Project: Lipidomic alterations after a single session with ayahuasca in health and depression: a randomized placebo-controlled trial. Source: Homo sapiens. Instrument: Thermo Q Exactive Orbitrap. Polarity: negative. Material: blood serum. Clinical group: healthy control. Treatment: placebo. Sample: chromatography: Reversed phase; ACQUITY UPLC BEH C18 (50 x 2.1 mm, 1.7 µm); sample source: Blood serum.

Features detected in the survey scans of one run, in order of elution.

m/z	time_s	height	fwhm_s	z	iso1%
537.2924	622	2.1e5	5	-	-
341.1962	622	1.5e5	6	-	-
396.9829	623	3.8e5	56	-	-
200.9452	624	2.5e5	18	-	-
592.9217	624	2.0e5	9	-	-
256.9461	624	3.9e5	34	-	-
420.9163	624	1.9e5	4	-	-
968.8240	625	4.4e5	7	1	61
556.8570	625	3.6e5	16	-	-
472.9172	625	3.1e5	44	-	-
375.2027	625	2.1e5	8	-	-
293.8914	626	4.7e5	27	-	-
209.0044	626	3.5e5	36	-	-
572.8767	626	3.2e5	24	-	-
334.9386	626	2.1e5	4	-	-
238.9896	626	4.8e5	46	-	-
643.3555	626	4.3e5	32	-	-
603.2516	626	4.3e5	14	-	-
389.0768	626	3.5e5	58	-	-
661.3478	626	3.4e5	16	-	-
437.2767	626	2.9e5	27	-	-
759.5659	626	2.5e5	24	-	-
173.0455	626	2.3e5	7	-	-
185.1183	626	2.2e5	9	-	-
253.2175	626	1.8e5	5	-	-
490.8734	627	4.7e5	34	-	-
616.2719	627	4.2e5	12	-	-
537.3126	627	4.0e5	9	-	-
661.5265	627	3.3e5	19	-	-
375.2939	627	3.2e5	31	-	-
828.2819	627	3.2e5	9	-	-
396.8768	627	3.1e5	17	-	-
819.3134	627	3.1e5	14	-	-
369.3013	627	2.6e5	9	-	-
387.2028	627	2.5e5	10	-	-
187.0977	627	2.4e5	27	-	-
195.9331	627	2.4e5	6	-	-
313.9312	627	2.3e5	8	-	-
252.9787	627	2.2e5	19	-	-
259.1189	627	2.2e5	7	-	-
643.5552	627	2.1e5	4	-	-
301.0780	627	2.1e5	4	-	-
537.0151	627	1.9e5	25	-	-
494.8992	628	4.9e5	14	-	-
765.3412	628	3.9e5	25	1	60
562.2890	628	3.1e5	25	-	-
316.9247	628	3.0e5	14	-	-
733.5662	628	2.9e5	30	-	-
304.9645	628	2.7e5	19	-	-
469.3119	628	2.2e5	25	-	-
283.1916	628	2.0e5	5	-	-
350.8503	629	4.0e5	31	-	-
697.3273	629	3.0e5	13	-	-
468.8367	629	2.9e5	15	-	-
767.2860	629	2.9e5	6	-	-
492.9626	629	2.8e5	6	-	-
597.2175	629	2.7e5	13	-	-
255.9606	629	2.0e5	6	-	-
520.2420	629	4.7e5	41	-	-
336.9521	629	3.8e5	41	-	-
563.2824	629	3.1e5	8	-	-
596.5268	629	2.5e5	4	-	-
537.6767	629	1.8e5	6	-	-
392.9054	630	4.9e5	29	-	-
276.9431	630	4.0e5	35	-	-
290.8837	630	3.7e5	37	-	-
350.9479	630	2.1e5	17	-	-
644.3575	630	2.1e5	11	-	-
216.9881	630	2.0e5	6	-	-
689.5579	631	3.8e5	52	-	-
621.2080	631	3.7e5	21	-	-
663.6295	631	3.7e5	9	-	-
445.2584	631	3.3e5	11	-	-
312.8992	631	3.2e5	30	-	-
603.3250	631	2.3e5	6	-	-
418.9550	631	2.2e5	9	-	-
543.2301	631	5.0e5	26	-	-
141.0227	631	5.0e5	77	-	-
635.3248	631	4.9e5	9	-	-
567.3780	631	3.8e5	30	-	-
291.0078	631	3.8e5	46	-	-
550.8401	631	2.9e5	25	-	-
453.2989	631	2.8e5	6	-	-
276.9587	631	2.2e5	6	-	-
141.0243	631	2.1e5	11	-	-
544.2869	632	4.9e5	32	-	-
634.3286	632	4.7e5	9	-	-
750.3042	632	4.6e5	21	-	-
670.5744	632	3.5e5	29	-	-
619.3504	632	3.4e5	25	-	-
712.3060	632	3.0e5	4	-	-
268.9016	632	2.9e5	34	-	-
445.2437	632	2.6e5	7	-	-
196.9944	633	3.6e5	53	-	-
203.0298	633	3.0e5	13	-	-
314.8736	633	2.9e5	15	-	-
330.9474	633	2.7e5	8	-	-
334.9386	633	2.5e5	22	-	-
478.9855	633	2.4e5	26	-	-
269.0133	633	2.2e5	3	-	-
300.2628	633	2.1e5	8	-	-
332.8841	633	2.1e5	11	-	-
397.9310	633	2.0e5	7	-	-
480.3254	634	3.4e5	31	-	-
216.0044	634	2.6e5	14	-	-
402.9987	634	2.3e5	6	-	-
516.9355	634	4.1e5	51	-	-
544.2317	634	3.0e5	13	-	-
359.2079	634	2.0e5	5	-	-
535.3862	635	4.4e5	35	-	-
448.9970	635	4.3e5	54	-	-
294.8885	635	3.6e5	32	-	-
621.4738	635	3.5e5	12	-	-
442.9801	635	3.3e5	40	-	-
510.9187	635	3.0e5	49	-	-
353.9295	635	2.5e5	31	-	-
245.1030	635	2.1e5	7	-	-
253.2175	635	1.8e5	5	-	-
750.3340	635	1.8e5	4	-	-
568.3534	636	4.6e5	19	-	-
141.0112	636	4.5e5	4	-	-
725.2847	636	4.0e5	26	-	-
372.8865	636	3.8e5	18	-	-
707.6564	636	3.6e5	6	-	-
483.0019	636	3.5e5	26	-	-
314.9807	636	3.4e5	54	-	-
496.8906	636	3.3e5	36	-	-
743.3357	636	3.1e5	21	-	-
561.4527	636	2.9e5	11	-	-
209.9343	636	2.8e5	31	-	-
198.9757	636	2.6e5	16	-	-
300.9122	636	2.6e5	9	-	-
178.9431	636	2.2e5	4	-	-
483.2637	636	4.6e5	32	-	-
531.2849	636	3.4e5	23	-	-
285.0264	636	3.0e5	54	-	-
869.6104	636	2.8e5	29	-	-
416.9420	636	2.7e5	36	-	-
216.9178	636	2.6e5	73	-	-
328.8847	636	2.6e5	21	-	-
563.2761	636	2.5e5	14	-	-
257.0520	636	2.2e5	6	-	-
545.4575	637	4.1e5	6	-	-
428.9155	637	4.0e5	39	-	-
373.0106	637	3.0e5	21	-	-
334.9930	637	3.0e5	39	-	-
689.3096	637	2.7e5	15	-	-
676.2927	637	2.6e5	11	-	-
396.8766	637	2.5e5	17	-	-
369.3010	637	2.4e5	4	-	-
327.2543	637	2.1e5	6	-	-
478.9340	638	4.1e5	44	-	-
675.5206	638	3.8e5	6	-	-
592.9222	638	2.5e5	20	-	-
415.2340	638	2.4e5	39	-	-
101.0608	638	2.4e5	11	-	-
187.0977	638	2.1e5	8	-	-
309.2053	638	1.7e5	6	-	-
141.0216	639	4.0e5	46	-	-
693.3391	639	3.9e5	21	-	-
459.3278	639	2.9e5	52	-	-
345.1556	639	2.8e5	36	-	-
500.9162	639	2.7e5	11	-	-
819.5952	639	2.6e5	29	-	-
897.3463	639	2.4e5	5	-	-
361.1871	639	2.2e5	6	-	-
216.9886	639	2.1e5	5	-	-
323.2206	639	1.7e5	9	-	-
237.9928	639	4.9e5	43	-	-
315.9276	639	4.9e5	18	-	-
394.9805	639	4.6e5	41	-	-
769.3669	639	3.4e5	16	-	-
608.4540	639	3.3e5	3	-	-
713.3015	639	3.0e5	11	-	-
709.3449	639	2.6e5	6	-	-
217.0170	639	2.3e5	19	-	-
195.9332	639	2.2e5	11	-	-
437.0257	639	2.1e5	7	-	-
328.9591	640	2.8e5	37	-	-
141.0243	640	2.1e5	6	-	-
203.9827	640	1.9e5	6	-	-
711.3044	641	3.9e5	12	-	-
556.8572	641	3.0e5	20	-	-
807.3336	641	2.4e5	5	-	-
803.2628	641	2.2e5	9	-	-
183.0331	641	2.1e5	3	-	-
762.5082	641	4.1e5	7	1	69
418.9678	641	3.5e5	53	-	-
874.3044	641	3.3e5	12	-	-
512.8560	641	2.5e5	15	-	-
478.9860	642	3.2e5	13	-	-
643.5552	642	2.9e5	15	-	-
338.9139	642	2.9e5	6	-	-
447.3332	642	2.6e5	11	-	-
283.1918	642	2.5e5	5	-	-
418.9550	642	2.5e5	5	-	-
550.8401	642	2.5e5	11	-	-
202.9970	642	2.5e5	13	-	-
156.9985	642	2.4e5	14	-	-
151.0401	642	2.3e5	6	-	-
876.3023	642	2.1e5	8	-	-
724.2878	643	4.3e5	14	-	-
464.0160	643	3.0e5	52	-	-
330.9473	643	2.5e5	6	-	-
319.0341	643	2.1e5	6	-	-
381.2623	644	2.3e5	7	-	-
356.9751	644	4.3e5	51	-	-
839.3262	644	3.1e5	19	-	-
183.1027	644	2.6e5	6	-	-
440.9497	644	2.3e5	37	-	-
216.9943	645	4.8e5	75	-	-
416.9759	645	3.1e5	48	-	-
275.0265	645	2.6e5	39	-	-
150.0019	645	2.4e5	14	-	-
569.3551	645	2.1e5	11	-	-
186.1137	645	1.9e5	8	-	-
651.5208	646	4.8e5	6	-	-
873.3030	646	4.4e5	21	-	-
549.5257	646	3.4e5	31	-	-
372.8865	646	3.1e5	23	-	-
372.9397	646	1.8e5	9	-	-
801.2635	646	1.5e5	4	-	-
183.0331	646	2.8e5	16	-	-
228.0455	646	2.6e5	14	-	-
141.0616	646	2.5e5	67	-	-
216.9890	646	2.3e5	21	-	-
217.0882	646	2.3e5	76	-	-
449.0983	646	2.1e5	15	-	-
749.7028	647	3.2e5	9	1	67
216.0045	647	2.6e5	24	-	-
345.1918	647	2.5e5	7	-	-
473.2810	647	2.4e5	6	-	-
341.1962	647	2.4e5	8	-	-
561.3269	647	2.4e5	4	-	-
441.0187	647	2.3e5	9	-	-
415.1976	647	2.1e5	7	-	-
313.0789	647	1.9e5	6	-	-
813.3363	647	1.9e5	5	-	-
705.6767	648	4.5e5	16	-	-
551.3629	648	4.2e5	26	-	-
203.9827	648	1.8e5	7	-	-
897.3472	648	2.8e5	7	-	-
358.9620	648	2.4e5	23	-	-
491.2464	648	2.4e5	18	-	-
125.0432	648	2.3e5	24	-	-
487.2905	648	2.3e5	14	-	-
141.0532	648	2.1e5	4	-	-
375.1662	648	2.1e5	4	-	-
459.2607	648	1.9e5	6	-	-
141.0113	649	4.5e5	42	-	-
875.3016	649	3.5e5	21	-	-
738.5082	649	3.3e5	7	-	-
224.0235	649	3.3e5	55	-	-
389.2184	649	2.3e5	7	-	-
412.9506	650	4.6e5	46	-	-
301.0110	650	2.6e5	19	-	-
140.9722	650	2.3e5	52	-	-
141.0243	650	2.2e5	11	-	-
445.2436	651	3.0e5	19	-	-
381.2622	651	2.2e5	4	-	-
437.0261	651	2.0e5	9	-	-
387.1665	651	1.7e5	6	-	-
302.9992	651	3.6e5	80	-	-
257.0522	651	2.6e5	23	-	-
343.1765	651	2.5e5	6	-	-
173.1183	651	1.8e5	6	-	-
623.5744	652	4.7e5	4	-	-
745.7089	652	2.3e5	9	-	-
264.1607	652	2.2e5	6	-	-
195.9331	652	1.9e5	5	-	-
655.5077	653	3.3e5	4	-	-
494.5031	653	2.8e5	10	-	-
483.0017	653	2.2e5	9	-	-
643.5551	653	2.1e5	9	-	-
572.8771	653	2.1e5	6	-	-
315.1814	654	2.5e5	17	-	-
489.2712	654	1.9e5	9	-	-
313.2388	654	1.7e5	9	-	-
172.1425	655	2.8e5	23	-	-
301.0780	655	2.6e5	12	-	-
456.9349	655	2.4e5	18	-	-
429.2497	655	2.2e5	4	-	-
747.7234	656	3.4e5	13	-	-
141.0124	656	2.8e5	7	-	-
328.8849	656	2.5e5	22	-	-
299.1867	656	2.4e5	11	-	-
323.2209	656	2.4e5	19	-	-
317.0187	656	2.4e5	4	-	-
378.9854	656	2.3e5	15	-	-
180.0667	656	2.2e5	6	-	-
759.4035	657	3.3e5	15	-	-
347.1714	657	2.6e5	19	-	-
651.2469	657	2.1e5	10	-	-
327.1452	657	2.1e5	9	-	-
217.0132	658	4.6e5	7	-	-
461.2398	658	2.2e5	5	-	-
405.2693	658	2.1e5	5	-	-
300.0809	658	3.5e5	54	-	-
791.7497	658	2.7e5	5	-	-
670.5749	658	2.5e5	7	-	-
631.5076	658	2.4e5	3	-	-
227.1291	658	2.3e5	10	-	-
334.9385	658	2.2e5	7	-	-
654.5798	660	5.0e5	4	-	-
627.5602	660	4.7e5	7	-	-
437.4366	660	4.2e5	14	-	-
447.2715	660	3.1e5	9	-	-
661.5262	660	2.3e5	12	-	-
301.1296	660	2.2e5	9	-	-
680.6199	661	4.8e5	4	1	47
925.8113	661	3.0e5	6	-	-
264.1608	661	2.6e5	9	-	-
187.0977	661	2.5e5	14	-	-
787.7548	661	2.2e5	5	-	-
549.3653	661	2.2e5	21	-	-
457.2450	661	1.9e5	5	-	-
193.9620	661	1.9e5	7	-	-
127.0401	661	1.6e5	7	-	-
217.0134	662	4.9e5	17	-	-
709.6106	662	3.8e5	5	-	-
309.1737	662	2.6e5	10	-	-
422.3029	662	2.3e5	6	-	-
129.0194	662	2.3e5	11	-	-
517.3016	662	2.2e5	6	-	-
202.9971	662	2.1e5	10	-	-
689.6820	662	2.1e5	6	-	-
531.2842	663	3.4e5	35	-	-
287.0448	663	3.0e5	26	-	-
226.1451	664	2.4e5	9	-	-
125.0431	664	2.3e5	5	-	-
345.2285	664	2.3e5	15	-	-
345.1922	664	2.2e5	9	-	-
150.0019	664	1.9e5	12	-	-
694.6367	664	3.9e5	6	-	-
429.2497	664	3.1e5	9	-	-
931.5147	664	2.4e5	14	-	-
834.5452	664	2.2e5	12	-	-
487.2907	664	2.2e5	7	-	-
411.3483	664	2.1e5	4	-	-
714.5088	665	2.8e5	9	-	-
429.2130	665	2.4e5	14	-	-
287.1137	665	2.4e5	9	-	-
772.5291	665	2.3e5	5	-	-
877.5308	666	3.7e5	13	-	-
217.0170	666	1.6e5	9	-	-
875.5716	666	3.9e5	15	-	-
760.7639	666	3.5e5	9	-	-
297.0082	666	3.2e5	61	-	-
776.5757	666	2.9e5	3	-	-
711.6262	666	2.9e5	4	-	-
135.0452	666	1.8e5	9	-	-
1004.5550	667	4.0e5	14	1	80
1007.5837	667	2.9e5	6	-	-
285.0264	667	2.8e5	33	-	-
419.2285	667	2.1e5	23	-	-
173.0043	667	2.0e5	7	-	-
317.0190	667	1.7e5	6	-	-
202.0296	668	3.0e5	14	-	-
473.2802	668	2.5e5	4	-	-
417.2500	669	2.7e5	9	-	-
492.9626	669	2.4e5	7	-	-
457.9993	669	2.6e5	5	-	-
621.0017	669	2.6e5	5	-	-
543.2304	669	2.4e5	8	-	-
889.5127	669	2.3e5	12	-	-
287.0449	669	2.1e5	6	-	-
795.5695	670	4.4e5	14	-	-
217.0136	670	4.3e5	18	-	-
465.9870	670	2.0e5	6	-	-
1003.5534	671	4.2e5	14	-	-
1003.6076	671	3.1e5	11	-	-
578.5965	671	3.0e5	8	-	-
951.5636	671	2.8e5	6	-	-
461.2396	671	2.4e5	4	-	-
1063.5749	671	3.1e5	6	-	-
876.5745	671	3.0e5	6	-	-
375.2389	671	2.1e5	12	-	-
839.5750	672	4.3e5	14	-	-
881.6219	672	4.0e5	10	1	59
325.2386	672	3.1e5	10	-	-
615.2703	672	2.0e5	6	-	-
962.5551	673	3.6e5	11	-	-
1004.6090	673	3.2e5	11	-	-
585.3315	673	2.7e5	5	-	-
229.1443	673	2.6e5	6	-	-
1075.5924	673	2.5e5	12	-	-
238.9895	673	2.2e5	14	-	-
188.0353	673	2.2e5	8	-	-
203.0297	673	2.1e5	6	-	-
457.2453	673	2.1e5	5	-	-
383.2804	673	1.8e5	7	-	-
801.8075	674	4.8e5	9	1	60
982.5630	674	4.5e5	8	-	-
925.5776	674	4.0e5	17	1	82
850.6341	674	3.2e5	13	-	-
338.2401	674	2.7e5	14	-	-
403.2701	674	2.7e5	7	-	-
257.0520	674	2.5e5	28	-	-
155.1077	674	2.4e5	17	-	-
748.5844	674	2.3e5	9	-	-
